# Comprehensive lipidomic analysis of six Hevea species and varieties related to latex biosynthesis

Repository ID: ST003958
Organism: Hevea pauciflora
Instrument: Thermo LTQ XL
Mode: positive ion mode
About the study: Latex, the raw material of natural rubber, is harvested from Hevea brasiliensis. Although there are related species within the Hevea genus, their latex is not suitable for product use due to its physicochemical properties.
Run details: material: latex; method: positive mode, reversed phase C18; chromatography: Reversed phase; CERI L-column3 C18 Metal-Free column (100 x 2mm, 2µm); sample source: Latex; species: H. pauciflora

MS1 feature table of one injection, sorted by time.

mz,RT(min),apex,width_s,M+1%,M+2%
341.1,0.12,4.9e3,13,-,-
503.1,0.24,3.7e3,10,-,-
429.1,0.33,5.7e3,10,-,-
341.1,0.34,3.2e3,8,-,-
221.1,0.34,2.6e3,3,-,-
221.1,0.39,4.8e3,10,-,-
1106.7,0.44,3.5e3,46,-,-
1163.7,0.63,1.9e3,8,-,-
341.1,0.68,4.2e3,15,-,-
415.0,0.70,5.3e3,21,-,-
223.1,0.72,1.9e3,11,-,-
299.1,0.73,4.3e3,27,-,-
299.1,0.76,3.8e3,10,-,-
355.1,0.86,6.6e3,16,-,-
221.1,0.91,2.9e3,8,-,-
341.1,1.03,3.4e3,24,-,-
429.1,1.08,4.1e3,34,-,-
600.4,1.17,6.7e3,7,-,-
485.4,1.17,6.1e3,12,-,-
277.1,1.17,1.8e3,9,-,-
499.4,1.18,5.4e3,14,-,-
503.1,1.18,4.8e3,11,-,-
281.1,1.18,2.2e3,14,-,-
439.1,1.21,3.6e3,9,-,-
219.1,1.21,1.9e3,6,-,-
355.1,1.24,7.4e3,40,-,-
1146.6,1.25,3.1e3,69,-,-
221.1,1.29,3.7e3,44,-,-
385.3,1.29,2.8e3,5,-,-
298.2,1.32,4.0e3,15,-,-
299.1,1.32,3.9e3,38,-,-
613.4,1.35,7.7e3,13,-,-
743.4,1.35,6.8e3,15,-,-
857.5,1.40,3.0e3,10,-,-
1303.3,1.46,2.0e3,11,-,-
996.6,1.48,6.4e3,14,81,-
503.1,1.48,4.2e3,42,-,-
768.5,1.53,3.0e3,17,-,-
467.3,1.54,3.2e3,9,-,-
299.1,1.55,3.7e3,6,-,-
